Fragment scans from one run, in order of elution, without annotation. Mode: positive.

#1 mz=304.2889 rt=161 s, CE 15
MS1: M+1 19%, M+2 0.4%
58.069 22
91.056 276
182.975 25
212.233 582
213.235 131
230.242 25
266.993 20
274.751 20
280.062 22
304.289 999

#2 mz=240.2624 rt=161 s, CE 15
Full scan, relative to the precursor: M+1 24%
98.978 20
140.966 16
147.094 44
161.105 34
190.997 20
198.967 21
202.037 20
211.019 17
221.159 42
240.261 999

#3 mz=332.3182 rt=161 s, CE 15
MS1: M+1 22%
91.057 130
240.262 410
241.266 74
332.318 999

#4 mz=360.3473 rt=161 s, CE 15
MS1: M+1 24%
91.057 154
92.059 20
268.291 423
269.290 47
269.297 81
350.982 15
360.346 999

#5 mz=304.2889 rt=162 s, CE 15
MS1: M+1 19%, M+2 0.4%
91.057 371
110.058 29
128.953 19
212.233 577
213.236 105
230.242 19
248.976 19
250.955 35
304.288 999

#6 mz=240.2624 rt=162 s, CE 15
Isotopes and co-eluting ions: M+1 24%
71.075 31
80.052 35
84.086 20
121.101 23
140.967 38
144.929 30
154.126 24
156.090 21
211.006 20
240.262 999

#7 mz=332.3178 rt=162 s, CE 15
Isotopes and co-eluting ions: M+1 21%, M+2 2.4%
91.057 149
92.060 23
240.262 451
241.266 90
332.318 999

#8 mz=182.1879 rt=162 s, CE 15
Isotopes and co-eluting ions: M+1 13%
83.087 32
100.114 69
101.062 18
101.954 65
124.029 41
124.130 22
137.107 16
142.078 17
152.064 42
182.187 999

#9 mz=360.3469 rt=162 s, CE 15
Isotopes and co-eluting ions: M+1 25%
91.057 167
92.060 45
268.291 535
269.293 94
360.347 999

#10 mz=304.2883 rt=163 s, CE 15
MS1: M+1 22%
91.057 232
186.098 19
212.233 408
212.858 19
213.234 35
214.234 24
222.934 25
262.244 22
265.009 17
304.289 999

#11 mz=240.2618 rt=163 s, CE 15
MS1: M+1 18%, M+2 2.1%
95.090 75
117.158 133
153.059 39
158.974 70
172.106 46
184.034 77
190.996 38
192.992 39
224.106 52
240.263 999

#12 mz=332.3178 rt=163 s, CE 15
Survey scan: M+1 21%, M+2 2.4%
91.057 173
92.061 16
240.262 412
241.264 89
332.318 999

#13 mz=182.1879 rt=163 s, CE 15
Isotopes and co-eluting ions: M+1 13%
83.089 71
95.062 29
100.115 209
101.955 17
102.970 40
142.076 17
182.188 999

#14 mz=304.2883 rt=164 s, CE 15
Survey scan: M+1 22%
91.057 349
92.060 42
196.231 43
212.233 657
212.255 22
213.233 58
213.240 123
304.289 999

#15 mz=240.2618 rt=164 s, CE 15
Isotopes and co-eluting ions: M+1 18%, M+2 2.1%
58.068 28
105.072 47
128.067 45
133.980 42
185.057 37
185.909 37
190.997 30
193.060 38
200.948 26
240.261 999

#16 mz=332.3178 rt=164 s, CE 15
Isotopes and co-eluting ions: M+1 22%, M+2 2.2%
91.057 192
92.060 16
240.262 437
241.264 88
332.318 999

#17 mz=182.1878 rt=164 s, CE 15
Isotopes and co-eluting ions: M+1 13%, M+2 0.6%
83.088 32
100.115 240
124.030 43
138.054 90
146.840 33
152.060 74
153.069 56
153.109 36
166.065 61
182.187 999

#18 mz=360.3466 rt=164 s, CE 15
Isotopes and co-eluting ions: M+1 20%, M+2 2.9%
91.057 138
92.061 16
268.290 412
269.294 62
269.299 19
360.346 999

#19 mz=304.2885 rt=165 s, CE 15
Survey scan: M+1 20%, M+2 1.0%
91.057 263
92.061 19
133.014 22
212.231 386
212.239 139
213.235 38
227.835 19
248.982 14
266.992 14
304.288 999

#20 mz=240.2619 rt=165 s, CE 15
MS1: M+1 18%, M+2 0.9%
109.101 27
115.055 27
117.044 30
182.957 39
186.124 104
192.970 40
199.143 30
210.220 22
226.126 31
240.261 999

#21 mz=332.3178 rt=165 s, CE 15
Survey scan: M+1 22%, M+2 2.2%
91.057 181
240.262 410
241.265 66
332.317 999

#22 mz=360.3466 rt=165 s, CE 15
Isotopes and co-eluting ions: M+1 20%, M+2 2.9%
91.057 83
268.291 434
269.296 133
360.347 999

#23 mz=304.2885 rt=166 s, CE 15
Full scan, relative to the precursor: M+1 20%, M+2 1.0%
58.069 26
91.056 172
92.060 31
212.232 424
213.228 23
213.237 85
219.105 20
250.963 25
289.201 24
304.288 999

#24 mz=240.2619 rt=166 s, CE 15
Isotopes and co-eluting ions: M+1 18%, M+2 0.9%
84.083 48
85.085 24
137.007 22
141.071 21
193.166 25
197.039 24
198.185 24
199.211 63
209.011 51
240.262 999

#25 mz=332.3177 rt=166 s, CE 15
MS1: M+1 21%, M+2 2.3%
91.057 165
240.261 427
241.265 71
332.317 999

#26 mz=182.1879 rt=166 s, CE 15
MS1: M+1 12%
55.058 19
83.088 61
85.018 28
98.976 27
100.114 164
128.067 29
138.113 24
141.069 17
169.076 24
182.188 999

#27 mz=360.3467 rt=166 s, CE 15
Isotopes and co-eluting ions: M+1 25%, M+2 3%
91.057 137
92.060 14
268.291 390
269.295 77
270.296 14
360.347 999

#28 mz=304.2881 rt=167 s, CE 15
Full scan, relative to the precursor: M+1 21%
91.056 448
92.060 35
101.953 22
207.186 35
212.233 530
213.236 88
230.244 27
250.962 32
265.011 26
304.289 999

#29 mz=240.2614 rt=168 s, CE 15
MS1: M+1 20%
84.083 33
127.057 137
146.808 44
147.077 29
158.103 48
209.058 39
210.021 57
212.233 44
224.108 45
240.262 999

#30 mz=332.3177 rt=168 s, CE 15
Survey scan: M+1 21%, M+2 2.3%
91.056 175
240.262 456
241.266 91
332.317 999

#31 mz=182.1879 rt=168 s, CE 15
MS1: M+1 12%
83.085 22
83.089 146
100.115 105
100.960 21
116.060 34
137.107 18
152.059 11
164.085 21
182.188 999

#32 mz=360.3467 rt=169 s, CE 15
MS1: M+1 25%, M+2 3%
91.057 83
92.061 14
268.291 430
269.296 73
360.347 999

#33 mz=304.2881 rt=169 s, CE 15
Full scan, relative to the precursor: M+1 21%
91.057 227
92.058 17
169.099 17
212.233 554
213.235 82
230.248 17
262.172 17
265.015 22
304.289 999

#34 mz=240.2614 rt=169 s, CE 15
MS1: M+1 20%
119.084 41
140.966 28
141.068 45
149.052 31
158.976 30
170.105 35
196.171 29
197.042 21
208.029 25
240.262 999

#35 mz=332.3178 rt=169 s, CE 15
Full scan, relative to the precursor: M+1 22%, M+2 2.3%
91.057 164
240.262 449
241.267 71
332.318 999

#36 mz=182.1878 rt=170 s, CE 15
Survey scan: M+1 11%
83.089 379
84.091 14
100.113 65
142.862 34
167.115 44
182.188 999

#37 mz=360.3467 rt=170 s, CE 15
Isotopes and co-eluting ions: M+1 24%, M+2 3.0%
91.057 102
268.291 430
269.290 33
269.297 40
360.346 999

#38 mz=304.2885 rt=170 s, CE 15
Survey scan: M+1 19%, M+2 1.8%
91.057 339
92.060 26
155.084 31
212.233 765
213.236 63
304.287 999

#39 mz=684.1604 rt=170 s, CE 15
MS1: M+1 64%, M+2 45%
147.065 259
207.029 362
221.080 254
266.989 325
341.005 999
342.003 359
355.056 379
429.066 313
430.067 256
684.157 391

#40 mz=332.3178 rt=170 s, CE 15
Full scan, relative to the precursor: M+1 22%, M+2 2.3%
91.057 184
92.060 17
240.262 450
241.265 72
332.317 999

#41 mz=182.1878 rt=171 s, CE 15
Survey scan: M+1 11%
83.089 41
84.093 16
98.977 58
100.113 114
124.042 13
167.084 40
182.187 999

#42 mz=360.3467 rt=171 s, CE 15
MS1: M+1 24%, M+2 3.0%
91.057 137
268.291 381
269.296 82
360.347 999

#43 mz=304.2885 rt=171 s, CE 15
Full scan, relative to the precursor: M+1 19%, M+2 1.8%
84.086 14
91.055 185
92.061 27
212.233 378
213.237 58
250.954 15
259.025 16
266.985 18
284.998 15
304.287 999

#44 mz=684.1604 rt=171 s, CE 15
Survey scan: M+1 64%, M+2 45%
207.030 214
221.076 216
221.082 223
266.991 251
341.003 999
342.002 286
355.054 225
356.051 207
429.065 410
684.156 214

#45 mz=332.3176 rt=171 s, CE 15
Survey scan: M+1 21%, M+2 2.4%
91.057 141
240.261 397
241.265 66
332.317 999

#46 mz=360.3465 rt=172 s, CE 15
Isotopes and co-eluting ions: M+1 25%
91.057 124
268.291 405
269.295 67
360.347 999

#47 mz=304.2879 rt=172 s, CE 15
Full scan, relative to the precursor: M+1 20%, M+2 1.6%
91.057 229
92.061 39
120.084 28
212.233 333
213.234 72
225.875 25
230.239 27
250.959 25
266.991 38
304.289 999

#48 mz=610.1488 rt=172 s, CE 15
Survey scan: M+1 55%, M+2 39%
147.065 196
221.079 442
266.990 503
281.040 190
355.056 999
356.058 296
357.053 185
400.965 216
510.252 192
610.157 131

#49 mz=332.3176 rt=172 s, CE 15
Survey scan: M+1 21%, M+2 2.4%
91.057 165
92.060 20
240.262 438
241.266 78
332.318 999

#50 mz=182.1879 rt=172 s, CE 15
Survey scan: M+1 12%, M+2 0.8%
55.059 165
81.072 20
83.088 142
98.097 35
100.116 105
141.075 16
153.066 13
165.066 14
169.056 28
182.187 999

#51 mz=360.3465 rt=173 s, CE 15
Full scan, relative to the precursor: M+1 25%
91.056 101
92.060 13
268.291 353
269.294 59
270.293 11
360.347 999

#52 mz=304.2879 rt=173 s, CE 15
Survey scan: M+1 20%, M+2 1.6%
58.069 51
91.057 276
92.059 25
162.110 21
177.988 25
212.231 349
212.236 108
213.234 80
213.240 38
304.289 999

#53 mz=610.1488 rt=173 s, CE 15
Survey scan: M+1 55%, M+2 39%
73.050 162
221.079 456
266.991 349
267.993 161
281.041 304
355.054 999
356.053 179
357.053 217
400.965 252
510.254 208

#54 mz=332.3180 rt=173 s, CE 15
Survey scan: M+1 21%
91.057 171
92.061 17
240.262 447
241.265 69
332.317 999

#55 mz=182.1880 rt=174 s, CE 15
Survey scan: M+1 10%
83.001 23
83.087 15
98.977 28
100.114 93
127.097 18
131.098 22
153.071 25
155.088 27
167.072 22
182.187 999

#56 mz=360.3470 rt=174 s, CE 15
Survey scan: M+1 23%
91.057 127
92.060 14
142.159 15
268.290 425
269.296 99
360.346 999

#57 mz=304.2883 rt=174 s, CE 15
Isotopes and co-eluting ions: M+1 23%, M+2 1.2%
58.068 25
91.056 315
132.078 34
136.111 27
190.815 25
212.233 817
213.237 50
304.288 999

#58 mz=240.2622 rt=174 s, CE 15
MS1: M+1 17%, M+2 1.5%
84.081 47
105.072 34
113.074 40
116.065 37
127.131 44
133.085 37
135.013 29
145.075 44
170.103 27
240.262 999

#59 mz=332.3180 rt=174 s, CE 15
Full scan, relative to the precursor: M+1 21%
91.057 200
240.262 400
241.265 63
332.318 999

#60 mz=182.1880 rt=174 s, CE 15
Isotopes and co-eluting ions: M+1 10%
83.088 117
84.005 29
98.978 29
100.116 183
124.028 29
154.076 80
167.086 27
169.099 130
178.074 60
182.187 999

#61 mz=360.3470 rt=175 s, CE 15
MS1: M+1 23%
91.057 115
92.061 12
268.291 388
269.294 53
270.298 13
360.347 999

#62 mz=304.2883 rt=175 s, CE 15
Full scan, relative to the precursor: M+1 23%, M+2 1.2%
58.069 37
91.057 180
160.900 10
160.948 11
192.084 17
209.116 11
212.234 324
213.235 77
246.932 11
304.289 999

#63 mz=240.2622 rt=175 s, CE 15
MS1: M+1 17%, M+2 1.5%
58.069 155
105.072 145
158.974 85
172.059 47
210.010 90
212.023 75
212.256 105
223.073 65
224.176 55
240.261 999

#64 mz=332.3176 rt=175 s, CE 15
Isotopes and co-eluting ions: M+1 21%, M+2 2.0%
91.057 148
92.060 19
240.262 455
241.265 89
332.318 999

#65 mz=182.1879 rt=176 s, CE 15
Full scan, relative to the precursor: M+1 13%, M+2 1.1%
83.089 78
98.063 25
100.115 330
110.943 38
118.986 20
132.120 36
141.069 22
143.082 32
168.076 24
182.186 999

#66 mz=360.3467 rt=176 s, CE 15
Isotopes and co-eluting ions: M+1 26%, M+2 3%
91.057 126
92.061 12
268.291 369
269.295 91
360.347 999

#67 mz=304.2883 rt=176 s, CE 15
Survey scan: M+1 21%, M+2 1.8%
91.057 248
92.060 27
118.067 17
212.233 401
213.237 59
236.730 17
304.288 999

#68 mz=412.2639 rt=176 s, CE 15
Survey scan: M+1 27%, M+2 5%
105.073 324
143.086 338
157.099 279
185.128 437
209.130 351
211.142 335
319.230 320
337.239 887
338.244 304
412.263 999

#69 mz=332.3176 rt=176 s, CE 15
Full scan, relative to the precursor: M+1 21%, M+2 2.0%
91.056 142
240.262 459
241.265 85
332.318 999

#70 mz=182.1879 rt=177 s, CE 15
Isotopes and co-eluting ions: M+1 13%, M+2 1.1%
83.088 81
84.093 49
95.063 15
98.098 51
100.114 226
122.062 32
138.832 33
174.890 21
182.187 999

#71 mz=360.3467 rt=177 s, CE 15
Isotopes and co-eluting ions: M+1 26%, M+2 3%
58.069 12
91.057 97
268.292 407
269.294 78
360.346 999

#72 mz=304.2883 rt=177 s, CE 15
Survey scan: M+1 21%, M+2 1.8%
58.068 28
91.057 182
92.061 26
210.218 20
212.234 515
213.232 39
251.838 28
266.992 83
304.288 999

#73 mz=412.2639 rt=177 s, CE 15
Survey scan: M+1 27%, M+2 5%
105.072 476
119.087 466
157.100 731
169.100 461
171.115 415
209.127 462
227.136 490
319.228 545
337.239 999
412.266 694

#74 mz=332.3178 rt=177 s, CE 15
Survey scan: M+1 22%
91.057 147
240.262 460
241.266 85
332.318 999

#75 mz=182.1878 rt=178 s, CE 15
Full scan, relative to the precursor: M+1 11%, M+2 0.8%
79.057 14
81.941 11
83.088 139
100.115 55
141.856 21
150.036 19
151.046 18
165.096 22
168.087 29
182.188 999

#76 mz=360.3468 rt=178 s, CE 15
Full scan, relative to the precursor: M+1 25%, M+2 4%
91.056 104
268.291 341
269.295 68
269.304 18
360.347 999

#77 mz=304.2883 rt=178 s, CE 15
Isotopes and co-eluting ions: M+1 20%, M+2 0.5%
58.069 77
91.057 300
144.928 29
178.959 19
186.155 38
212.233 393
213.237 89
225.137 26
266.989 19
304.288 999

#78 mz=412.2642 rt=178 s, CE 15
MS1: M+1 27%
145.101 491
157.099 686
183.116 397
194.107 411
209.128 595
227.135 308
319.229 845
337.235 737
337.245 465
412.264 999

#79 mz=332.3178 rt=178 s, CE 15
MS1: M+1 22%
91.057 160
92.060 20
240.262 448
241.265 85
332.318 999

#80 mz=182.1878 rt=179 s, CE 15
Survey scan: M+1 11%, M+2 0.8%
83.088 83
99.981 43
100.115 126
127.052 64
137.105 39
152.062 81
153.071 31
155.118 32
165.100 34
182.187 999

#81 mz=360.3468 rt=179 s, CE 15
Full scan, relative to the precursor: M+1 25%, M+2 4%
91.057 133
92.061 16
228.005 18
268.292 375
269.295 75
360.347 999

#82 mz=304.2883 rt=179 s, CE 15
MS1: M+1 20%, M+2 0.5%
59.072 23
91.057 336
158.821 31
212.232 728
213.226 24
213.236 77
260.187 38
266.987 25
299.997 29
304.289 999

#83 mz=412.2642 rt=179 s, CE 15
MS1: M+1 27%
157.100 352
159.114 258
173.130 236
199.145 293
209.128 447
227.171 266
319.231 338
326.952 222
337.237 999
412.264 789

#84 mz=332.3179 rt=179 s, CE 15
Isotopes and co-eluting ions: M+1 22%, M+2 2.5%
91.057 192
240.262 476
241.265 84
332.317 999

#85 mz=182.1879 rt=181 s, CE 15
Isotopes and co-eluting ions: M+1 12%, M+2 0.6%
83.064 19
83.090 121
84.091 21
98.977 35
99.066 20
100.114 89
102.972 33
137.105 25
153.066 23
182.187 999

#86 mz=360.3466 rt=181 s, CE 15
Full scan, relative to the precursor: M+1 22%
91.057 135
268.291 365
269.295 71
360.347 999

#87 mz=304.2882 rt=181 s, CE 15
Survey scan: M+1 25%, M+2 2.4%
72.084 20
91.057 242
92.060 23
212.233 469
213.235 35
248.984 15
250.964 17
252.749 16
266.990 17
304.288 999

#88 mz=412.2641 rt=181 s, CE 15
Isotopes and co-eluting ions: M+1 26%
145.101 384
169.098 319
185.127 283
197.129 293
209.128 383
225.156 307
293.214 356
319.229 550
337.233 291
412.266 999

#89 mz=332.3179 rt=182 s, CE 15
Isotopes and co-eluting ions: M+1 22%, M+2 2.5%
91.057 178
240.262 470
241.264 88
332.318 999

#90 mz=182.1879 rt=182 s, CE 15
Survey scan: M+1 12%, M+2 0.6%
83.088 220
95.063 28
98.963 14
100.114 140
142.079 13
143.918 27
182.188 999

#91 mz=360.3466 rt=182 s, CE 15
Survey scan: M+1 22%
91.057 159
92.058 15
268.291 415
269.294 80
270.295 13
360.346 999

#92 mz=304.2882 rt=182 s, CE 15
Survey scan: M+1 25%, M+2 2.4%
65.041 27
91.057 275
92.061 40
165.101 23
180.172 24
212.231 620
213.236 59
236.949 23
250.958 32
304.288 999

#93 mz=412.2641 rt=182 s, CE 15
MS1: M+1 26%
119.087 282
133.101 200
147.118 235
156.090 208
157.100 195
209.128 530
319.230 536
337.238 662
339.249 189
412.267 999

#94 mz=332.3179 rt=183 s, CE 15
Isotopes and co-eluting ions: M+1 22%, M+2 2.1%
91.057 162
92.060 19
240.262 456
241.265 75
332.317 999

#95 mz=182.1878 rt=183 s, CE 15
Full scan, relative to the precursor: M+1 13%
55.059 20
64.040 31
83.089 120
84.092 35
100.114 245
101.115 22
145.944 35
182.188 999

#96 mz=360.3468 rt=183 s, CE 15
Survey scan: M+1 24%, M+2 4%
91.057 84
92.060 20
268.291 448
269.293 94
360.346 999

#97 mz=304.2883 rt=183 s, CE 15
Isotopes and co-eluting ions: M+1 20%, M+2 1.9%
58.069 17
91.057 238
181.959 19
205.174 24
212.233 428
213.237 140
250.965 22
294.074 13
304.289 999

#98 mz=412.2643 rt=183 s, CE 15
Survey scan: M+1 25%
145.101 246
171.115 230
183.113 318
199.143 381
209.124 272
213.159 224
319.230 933
337.239 859
338.240 388
412.262 999

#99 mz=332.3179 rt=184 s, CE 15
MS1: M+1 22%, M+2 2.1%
91.057 170
240.261 431
241.265 77
332.317 999

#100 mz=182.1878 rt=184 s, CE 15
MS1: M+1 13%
83.089 58
98.978 16
100.116 147
101.117 27
128.067 39
141.073 25
182.188 999

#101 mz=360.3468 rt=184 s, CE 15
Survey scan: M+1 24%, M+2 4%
91.057 81
268.291 386
269.290 24
269.297 57
360.346 999

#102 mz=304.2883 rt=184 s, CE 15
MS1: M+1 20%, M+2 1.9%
91.057 231
129.141 89
137.029 29
212.233 454
213.235 93
247.851 20
266.986 19
266.993 26
290.145 14
304.289 999

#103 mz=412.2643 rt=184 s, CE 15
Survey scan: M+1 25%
145.099 279
169.099 259
185.131 249
199.145 242
209.127 445
210.131 320
213.159 239
319.229 998
337.239 752
412.263 999

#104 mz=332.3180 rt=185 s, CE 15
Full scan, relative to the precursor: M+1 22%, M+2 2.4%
91.057 180
92.060 14
240.262 427
241.265 76
332.318 999

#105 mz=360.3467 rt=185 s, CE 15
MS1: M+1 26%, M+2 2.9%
58.068 11
91.057 101
268.291 345
269.295 78
360.347 999

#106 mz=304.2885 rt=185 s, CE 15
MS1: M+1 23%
91.056 283
92.059 26
142.178 36
156.089 24
165.996 19
192.977 20
212.234 523
213.239 46
266.992 25
304.289 999

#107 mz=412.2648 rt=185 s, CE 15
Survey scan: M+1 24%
159.116 517
183.115 419
185.130 325
199.146 469
209.128 670
319.228 589
320.232 410
337.241 736
338.242 512
412.264 999

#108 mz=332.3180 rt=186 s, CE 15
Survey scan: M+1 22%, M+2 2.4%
91.057 153
92.060 15
240.262 365
241.265 55
332.318 999

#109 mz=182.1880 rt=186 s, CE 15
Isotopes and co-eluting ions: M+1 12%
83.088 104
84.092 15
99.979 14
100.115 274
153.068 14
165.065 35
167.069 38
170.094 119
182.188 999

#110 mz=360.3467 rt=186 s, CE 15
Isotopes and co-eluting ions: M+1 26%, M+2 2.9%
91.056 125
92.061 13
268.292 374
269.295 101
360.347 999

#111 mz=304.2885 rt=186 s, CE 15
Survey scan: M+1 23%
79.042 20
91.057 247
92.063 25
105.074 18
212.232 393
213.230 22
213.241 55
214.241 16
261.112 33
304.289 999

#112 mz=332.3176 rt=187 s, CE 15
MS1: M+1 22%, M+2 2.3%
91.057 195
240.262 477
241.265 66
332.318 999

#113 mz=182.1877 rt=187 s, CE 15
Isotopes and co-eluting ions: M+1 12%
83.085 42
83.089 202
84.093 43
100.114 67
128.062 72
131.831 70
137.109 38
165.072 40
165.100 54
182.188 999

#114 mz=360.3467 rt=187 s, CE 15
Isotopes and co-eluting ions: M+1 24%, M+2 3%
91.057 193
92.060 40
268.291 495
269.293 58
269.299 28
360.347 999

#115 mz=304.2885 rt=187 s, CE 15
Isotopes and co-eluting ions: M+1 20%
65.042 13
91.057 293
92.059 21
109.063 12
169.099 15
211.251 22
212.233 337
213.236 68
287.142 13
304.289 999

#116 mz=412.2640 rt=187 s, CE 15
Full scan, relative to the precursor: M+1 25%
145.100 351
173.131 446
209.130 506
211.142 276
213.159 454
319.230 862
320.232 300
337.236 999
338.242 315
412.265 908

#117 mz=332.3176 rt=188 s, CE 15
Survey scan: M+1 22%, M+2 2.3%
91.056 160
240.262 474
241.264 84
332.318 999

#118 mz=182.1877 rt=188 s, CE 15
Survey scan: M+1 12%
83.051 21
83.087 26
84.093 18
98.976 41
100.114 178
139.055 30
145.060 28
154.078 18
169.095 41
182.188 999

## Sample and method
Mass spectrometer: Waters SYNAPT G2-S
